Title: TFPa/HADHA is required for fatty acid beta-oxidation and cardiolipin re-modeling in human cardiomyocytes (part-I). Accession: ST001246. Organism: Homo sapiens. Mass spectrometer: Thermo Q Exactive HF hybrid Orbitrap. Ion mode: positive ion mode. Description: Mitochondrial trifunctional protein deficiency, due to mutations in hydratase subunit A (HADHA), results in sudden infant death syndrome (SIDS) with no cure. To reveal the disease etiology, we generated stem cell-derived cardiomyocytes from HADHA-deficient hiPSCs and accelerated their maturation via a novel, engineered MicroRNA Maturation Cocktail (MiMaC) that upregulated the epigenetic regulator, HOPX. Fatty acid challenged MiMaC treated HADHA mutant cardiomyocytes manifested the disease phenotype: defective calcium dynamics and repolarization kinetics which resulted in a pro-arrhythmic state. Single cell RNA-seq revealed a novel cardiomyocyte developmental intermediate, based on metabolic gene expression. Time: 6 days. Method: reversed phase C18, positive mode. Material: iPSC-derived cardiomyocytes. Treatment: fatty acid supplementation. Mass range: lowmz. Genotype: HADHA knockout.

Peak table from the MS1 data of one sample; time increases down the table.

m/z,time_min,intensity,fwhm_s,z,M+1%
366.264,3.15,2.1e6,24,1,26
595.168,3.15,3.1e5,4,-,-
279.177,3.15,2.1e5,19,-,-
597.165,3.15,2.0e5,4,-,-
480.395,3.15,1.9e5,8,-,-
811.569,3.15,1.9e5,2,1,78
228.105,3.16,2.7e5,12,-,-
138.091,3.16,2.2e5,9,-,-
508.436,3.17,3.5e5,2,1,41
332.292,3.17,5.6e5,2,1,22
355.368,3.17,2.5e5,3,-,-
352.248,3.18,3.7e5,12,-,-
401.342,3.18,2.2e5,2,-,-
436.342,3.19,2.4e6,11,1,29
131.162,3.19,1.4e6,13,-,-
492.405,3.19,9.3e5,12,-,-
380.279,3.19,9.3e5,11,-,-
139.123,3.19,2.9e5,52,-,-
517.472,3.19,1.8e5,5,1,25
164.930,3.20,2.4e5,10,-,-
130.161,3.21,2.5e5,6,-,-
362.342,3.22,2.6e5,2,-,-
269.226,3.23,1.3e6,2,1,22
576.417,3.23,3.5e5,2,-,-
464.373,3.23,3.0e5,11,1,27
211.193,3.23,2.8e5,10,-,-
328.240,3.23,2.2e5,2,-,-
225.209,3.23,2.2e5,10,-,-
534.371,3.23,1.9e5,2,-,-
489.313,3.24,3.6e5,2,1,35
691.418,3.24,2.6e5,6,-,-
298.310,3.24,2.0e5,2,-,-
415.273,3.24,1.9e5,10,-,-
382.301,3.24,2.5e5,3,-,-
164.920,3.24,2.3e5,10,-,-
187.062,3.25,5.8e5,12,-,-
226.951,3.25,2.8e5,11,-,-
420.290,3.26,4.9e5,3,-,-
233.112,3.27,3.3e5,11,-,-
323.197,3.27,2.6e5,10,-,-
130.162,3.27,2.1e5,6,-,-
214.100,3.28,7.9e5,15,-,-
236.073,3.28,7.1e5,40,1,14
216.923,3.28,3.6e5,10,-,-
493.408,3.28,2.8e5,11,-,-
338.233,3.28,2.0e5,11,-,-
131.162,3.28,1.5e6,5,-,-
568.379,3.28,3.2e5,2,1,35
579.293,3.28,2.4e5,3,-,-
505.473,3.29,9.0e5,3,1,30
479.392,3.29,7.6e5,13,-,-
317.115,3.29,3.7e5,10,-,-
435.322,3.29,3.7e5,10,1,33
214.105,3.29,3.2e5,6,-,-
429.240,3.29,2.5e5,9,1,31
381.283,3.29,2.4e5,11,-,-
628.195,3.30,1.5e6,2,1,56
214.080,3.31,9.6e5,3,-,-
214.102,3.31,8.1e5,10,-,-
214.074,3.31,4.3e5,13,-,-
187.057,3.31,3.7e5,11,1,11
214.109,3.31,2.5e5,7,-,-
198.177,3.31,2.3e5,7,-,-
142.004,3.31,2.0e5,8,-,-
893.881,3.34,9.3e5,2,2,111
928.410,3.34,4.2e5,2,-,-
916.409,3.34,3.3e5,3,2,109
225.720,3.34,3.2e5,2,-,-
225.594,3.34,2.1e6,2,2,16
221.338,3.34,1.8e6,2,2,18
225.602,3.34,1.3e6,2,-,-
225.845,3.34,1.3e6,2,-,-
929.406,3.34,1.3e6,3,-,-
221.345,3.34,1.1e6,2,-,-
221.589,3.34,1.0e6,2,-,-
958.457,3.34,9.7e5,3,1,69
225.852,3.34,8.2e5,2,-,-
903.291,3.34,6.4e5,2,-,-
221.596,3.34,6.1e5,3,-,-
1000.503,3.34,4.8e5,3,1,96
870.344,3.34,4.1e5,2,-,-
904.869,3.35,2.4e6,3,2,86
547.458,3.35,7.1e5,3,-,-
944.439,3.35,4.8e5,3,1,39
943.420,3.35,3.2e5,3,-,-
910.359,3.35,2.3e5,4,-,-
243.114,3.35,2.1e5,2,-,-
907.851,3.36,1.6e6,2,1,19
965.308,3.36,5.2e5,1,-,-
923.324,3.36,2.4e5,4,1,38
967.308,3.36,2.2e5,2,-,-
166.098,3.37,3.6e5,50,-,-
681.494,3.38,2.1e5,2,2,77
703.508,3.38,1.8e5,2,2,55
323.196,3.39,2.4e5,2,-,-
381.283,3.39,2.1e5,3,-,-
659.481,3.39,2.8e5,3,2,79
637.970,3.40,2.6e5,4,-,-
214.101,3.41,6.5e5,14,-,-
167.034,3.42,1.6e6,2,-,-
450.357,3.42,1.5e6,3,1,28
454.293,3.42,1.3e6,2,1,26
209.081,3.42,1.2e6,4,1,9
191.070,3.42,1.0e6,4,-,-
798.588,3.42,9.6e5,2,-,-
121.028,3.42,7.4e5,2,-,-
261.148,3.42,6.8e5,2,-,-
471.225,3.42,5.9e5,3,-,-
490.425,3.42,5.8e5,4,1,34
129.102,3.42,5.4e5,12,-,-
422.326,3.42,4.4e5,3,-,-
615.455,3.42,3.9e5,2,2,57
190.050,3.42,3.6e5,2,-,-
195.157,3.42,3.0e5,82,-,-
449.337,3.42,2.5e5,2,-,-
481.254,3.42,2.4e5,2,-,-
131.162,3.43,1.7e6,10,-,-
691.418,3.43,1.2e6,4,1,58
503.457,3.43,1.1e6,2,1,34
432.239,3.43,1.9e5,2,-,-
593.441,3.43,5.2e5,3,2,43
312.326,3.43,3.8e5,2,-,-
125.107,3.43,2.6e5,12,-,-
571.429,3.44,4.8e5,2,2,60
388.342,3.44,3.3e5,4,-,-
158.154,3.44,1.8e5,8,-,-
371.315,3.45,9.4e5,2,1,23
416.373,3.45,1.8e5,3,-,-
549.416,3.46,3.1e5,3,-,-
636.460,3.46,1.4e6,3,1,46
214.102,3.46,7.7e5,30,-,-
484.436,3.46,5.1e5,3,1,35
568.192,3.46,3.7e5,2,1,42
441.334,3.46,3.2e5,2,1,30
425.446,3.46,2.4e5,2,-,-
130.163,3.46,2.2e5,2,-,-
368.425,3.47,7.0e5,3,1,29
527.402,3.47,3.1e5,2,2,58
225.209,3.47,2.4e5,11,-,-
350.341,3.47,1.8e5,5,-,-
135.084,3.48,4.4e5,15,-,-
198.177,3.48,2.6e5,13,-,-
395.313,3.49,2.7e5,2,-,-
510.452,3.49,7.5e5,3,1,38
505.389,3.49,2.1e5,3,2,70
381.298,3.50,4.4e5,8,1,27
317.115,3.50,3.9e5,12,-,-
531.488,3.50,2.6e5,3,1,47
164.921,3.50,2.5e5,24,-,-
388.394,3.50,2.0e5,2,-,-
483.377,3.51,1.8e5,2,2,58
409.379,3.53,3.3e5,2,-,-
461.363,3.54,4.8e5,2,1,30
211.193,3.54,3.2e5,11,-,-
548.467,3.54,2.5e5,2,-,-
517.473,3.55,1.5e6,3,1,35
364.357,3.55,1.1e6,2,1,22
131.162,3.56,1.6e6,6,-,-
216.923,3.56,4.1e5,31,-,-
226.951,3.56,3.3e5,30,-,-
214.105,3.56,3.6e5,23,-,-
156.113,3.57,1.0e6,16,-,-
367.318,3.57,3.8e5,3,1,30
579.292,3.58,2.0e5,11,-,-
571.396,3.58,2.0e5,3,-,-
684.497,3.59,9.9e5,3,1,42
810.528,3.59,3.1e5,3,-,-
815.483,3.59,2.4e5,2,1,52
837.464,3.59,1.9e5,3,1,51
135.084,3.60,4.1e5,2,-,-
519.488,3.62,4.2e5,5,1,53
334.308,3.62,2.5e5,3,-,-
706.478,3.62,1.8e5,3,-,-
156.113,3.62,1.2e6,13,-,-
129.102,3.62,5.9e5,10,-,-
236.168,3.63,1.0e6,4,1,13
371.240,3.63,3.4e5,3,-,-
140.068,3.63,2.3e5,2,-,-
360.323,3.64,8.7e5,3,1,27
476.329,3.64,5.6e5,2,1,37
459.302,3.64,3.6e5,2,1,26
546.407,3.64,3.6e5,2,-,-
382.379,3.64,2.8e5,2,-,-
640.433,3.64,2.1e5,2,-,-
660.496,3.65,3.6e5,3,1,29
138.091,3.65,2.3e5,32,-,-
774.564,3.66,1.9e5,3,1,50
517.473,3.67,4.9e5,5,1,34
130.161,3.67,3.0e5,10,-,-
461.363,3.68,2.0e6,2,1,33
548.468,3.68,1.3e6,2,1,37
702.214,3.68,1.3e6,2,1,63
506.421,3.68,9.7e5,3,1,35
562.483,3.68,6.3e5,2,1,36
483.344,3.68,5.9e5,2,1,40
786.527,3.68,2.4e5,3,-,-
218.920,3.68,1.8e5,28,-,-
533.504,3.69,5.2e5,3,1,37
471.105,3.70,3.2e5,3,-,-
472.112,3.70,3.1e5,3,-,-
473.102,3.71,2.1e5,3,-,-
474.110,3.71,2.1e5,2,-,-
691.418,3.72,2.7e5,9,1,37
531.488,3.73,2.3e6,3,1,43
131.162,3.73,1.8e6,15,-,-
441.297,3.73,1.0e6,12,-,-
135.084,3.73,4.3e5,11,-,-
429.240,3.73,3.1e5,11,1,25
901.345,3.76,1.1e6,2,1,50
918.372,3.76,1.1e6,2,1,64
988.450,3.76,8.9e5,2,1,52
923.327,3.76,8.5e5,2,1,63
946.403,3.76,5.7e5,2,1,56
1002.465,3.76,3.8e5,2,1,59
841.499,3.76,3.3e5,5,-,-
385.274,3.76,2.0e5,3,-,-
442.301,3.76,2.9e5,11,-,-
863.481,3.76,2.2e5,5,1,68
836.544,3.77,5.0e5,5,1,56
198.177,3.77,2.3e5,4,-,-
842.501,3.79,1.8e5,5,-,-
575.489,3.79,5.0e5,2,1,45
645.568,3.79,2.6e5,2,1,35
135.084,3.81,3.9e5,2,-,-
419.315,3.82,1.9e6,14,-,-
311.258,3.82,5.0e5,4,1,16
767.483,3.82,4.3e5,3,1,43
789.465,3.82,2.5e5,4,1,46
464.373,3.82,8.4e5,17,1,32
762.528,3.82,5.0e5,3,1,52
545.504,3.82,4.7e5,5,1,43
520.436,3.82,2.9e5,18,1,46
745.501,3.82,2.5e5,3,1,41
496.400,3.83,2.1e5,3,-,-
812.544,3.84,2.0e6,4,1,48
817.499,3.84,1.3e6,4,1,47
361.274,3.84,1.1e6,3,1,24
839.481,3.84,7.5e5,3,1,58
795.513,3.84,6.9e5,6,1,53
553.407,3.84,2.4e5,14,-,-
897.439,3.84,2.3e5,3,1,43
777.506,3.84,2.1e5,2,1,51
135.084,3.85,4.7e5,19,-,-
582.394,3.86,2.8e5,4,1,46
719.569,3.86,2.2e5,4,1,52
533.505,3.86,2.3e5,3,-,-
531.488,3.87,6.7e5,3,1,40
187.062,3.87,6.3e5,50,-,-
420.319,3.87,5.6e5,14,-,-
300.144,3.87,5.5e5,75,-,-
230.140,3.87,3.9e5,76,-,-
258.097,3.87,2.4e5,46,-,-
865.496,3.87,2.0e5,2,-,-
838.559,3.88,5.8e5,3,1,70
843.515,3.88,3.7e5,3,1,46
152.047,3.88,3.3e5,47,-,-
387.289,3.88,3.2e5,3,-,-
702.507,3.88,2.2e5,3,1,42
359.258,3.88,2.0e5,3,-,-
480.406,3.89,4.0e5,3,-,-
873.439,3.89,2.8e5,5,1,54
131.162,3.89,1.6e6,6,-,-
815.481,3.89,1.4e6,4,1,46
816.575,3.89,7.0e5,2,1,49
753.506,3.89,5.4e5,3,1,48
776.579,3.89,4.5e5,2,1,38
132.138,3.89,4.2e5,72,-,-
774.564,3.89,3.0e5,2,1,37
815.550,3.89,2.3e5,3,-,-
872.636,3.89,1.9e5,2,1,23
156.113,3.90,1.1e6,11,-,-
642.210,3.90,5.9e5,3,1,52
447.383,3.90,4.0e5,2,1,24
858.622,3.90,2.5e5,2,1,58
279.176,3.93,1.8e5,40,-,-
636.496,3.94,1.5e6,3,1,38
512.467,3.94,2.2e5,2,-,-
433.331,3.96,4.5e5,11,1,41
524.431,3.96,2.9e5,2,-,-
455.313,3.96,2.8e5,7,1,34
214.080,3.97,8.2e5,23,-,-
496.400,3.97,5.2e5,3,1,28
752.522,3.97,4.0e5,3,1,30
366.373,3.98,1.7e6,3,1,31
164.136,3.98,3.5e5,129,-,-
214.074,3.98,3.2e5,37,-,-
480.405,3.98,1.0e6,2,1,29
463.378,3.98,7.1e5,3,-,-
550.483,3.98,6.4e5,2,1,42
211.194,3.98,4.0e5,14,-,-
508.436,3.98,3.6e5,3,1,36
225.209,3.98,3.0e5,16,-,-
564.499,3.98,2.7e5,2,-,-
485.360,3.98,2.1e5,3,-,-
453.478,3.98,1.9e5,3,-,-
226.951,4.00,2.8e5,14,-,-
778.915,4.01,1.9e5,4,-,-
545.504,4.02,7.7e5,3,1,34
797.533,4.02,3.0e5,4,1,38
662.512,4.02,3.0e5,3,1,40
814.559,4.02,8.6e5,4,1,62
819.515,4.02,6.4e5,4,1,44
363.289,4.02,5.7e5,4,1,26
841.497,4.02,3.6e5,4,1,53
592.434,4.02,3.6e5,3,1,41
614.409,4.02,2.1e5,9,-,-
1153.720,4.05,6.3e5,3,1,65
778.538,4.05,4.3e5,5,-,-
1175.702,4.05,4.0e5,3,1,62
547.520,4.05,3.1e5,2,1,35
865.496,4.05,1.8e5,6,-,-
838.559,4.06,7.0e5,4,1,42
712.527,4.06,5.9e5,3,1,42
722.533,4.06,5.9e5,3,1,41
697.526,4.06,4.7e5,3,1,45
843.514,4.06,3.9e5,5,1,52
385.274,4.06,2.3e5,3,-,-
821.531,4.06,2.2e5,3,1,38
214.102,4.08,8.3e5,20,-,-
594.449,4.08,2.1e5,4,1,41
214.109,4.08,2.1e5,26,-,-
719.570,4.08,4.8e5,2,1,65
702.507,4.08,2.8e5,4,1,60
729.527,4.08,2.6e5,5,-,-
793.499,4.08,2.6e5,3,-,-
788.544,4.08,2.5e5,4,1,55
779.542,4.08,2.1e5,4,-,-
776.232,4.09,8.4e5,3,1,60
216.923,4.09,3.6e5,14,-,-
531.488,4.09,2.1e5,3,-,-
131.162,4.12,1.7e6,6,-,-
380.279,4.12,1.4e6,45,1,24
352.248,4.12,4.9e5,43,-,-
188.055,4.12,3.9e5,50,-,-
323.197,4.12,3.6e5,32,-,-
755.542,4.12,3.2e5,6,1,28
130.161,4.12,3.0e5,49,-,-
338.233,4.12,2.9e5,44,-,-
350.254,4.12,2.9e5,49,-,-
579.293,4.12,2.9e5,5,-,-
485.360,4.12,2.6e5,3,-,-
279.177,4.12,2.3e5,13,-,-
817.274,4.12,2.0e5,3,3,122
303.147,4.12,2.0e5,8,-,-
469.329,4.12,1.9e5,4,-,-
772.548,4.13,2.8e5,3,1,47
769.499,4.14,8.8e5,4,1,44
791.481,4.14,4.3e5,4,1,48
214.074,4.14,3.2e5,7,-,-
139.123,4.14,3.0e5,51,-,-
363.290,4.14,2.9e5,5,-,-
688.527,4.14,1.8e5,3,1,30
804.554,4.15,1.1e6,3,1,50
435.360,4.15,2.7e5,3,1,28
448.350,4.15,1.8e5,5,-,-
723.541,4.15,5.8e5,3,1,45
700.489,4.15,1.8e5,2,-,-
764.543,4.16,1.4e6,4,1,49
819.514,4.16,1.1e6,4,1,49
313.273,4.16,9.8e5,4,1,24
214.080,4.16,9.2e5,10,-,-
841.497,4.16,5.1e5,3,1,51
135.084,4.16,4.5e5,3,-,-
538.368,4.16,3.2e5,6,1,45
138.091,4.16,2.3e5,15,-,-
545.504,4.16,2.1e5,2,-,-
561.535,4.16,2.0e5,3,-,-
361.273,4.17,2.1e6,3,1,27
797.531,4.17,1.4e6,4,1,42
747.517,4.17,8.5e5,4,1,36
311.258,4.17,5.0e5,6,-,-
463.378,4.17,4.0e5,3,-,-
480.404,4.17,3.6e5,2,1,27
942.462,4.19,1.7e6,4,1,65
840.574,4.19,1.5e6,3,1,50
217.339,4.19,1.3e6,3,2,17
928.440,4.19,9.0e5,4,1,53
217.346,4.19,8.0e5,3,-,-
217.590,4.19,7.5e5,3,-,-
221.596,4.19,6.8e5,3,-,-
927.426,4.19,6.6e5,4,-,-
778.538,4.19,5.9e5,3,1,45
217.597,4.19,5.0e5,3,-,-
788.543,4.19,4.7e5,3,1,54
599.503,4.19,4.1e5,2,1,53
221.846,4.19,3.8e5,3,-,-
221.602,4.19,3.7e5,3,-,-
998.525,4.19,2.8e5,3,1,41
221.853,4.19,2.7e5,3,-,-
239.115,4.19,2.5e5,3,-,-
845.530,4.19,2.2e5,6,1,44
984.508,4.20,1.5e6,3,1,74
457.388,4.20,1.1e6,3,1,36
387.289,4.20,9.2e5,2,-,-
907.328,4.20,5.7e5,4,1,53
557.185,4.20,4.9e5,3,-,-
132.138,4.20,4.4e5,13,-,-
823.548,4.20,3.8e5,3,1,53
771.516,4.20,2.4e5,2,-,-
537.329,4.20,2.1e5,3,-,-
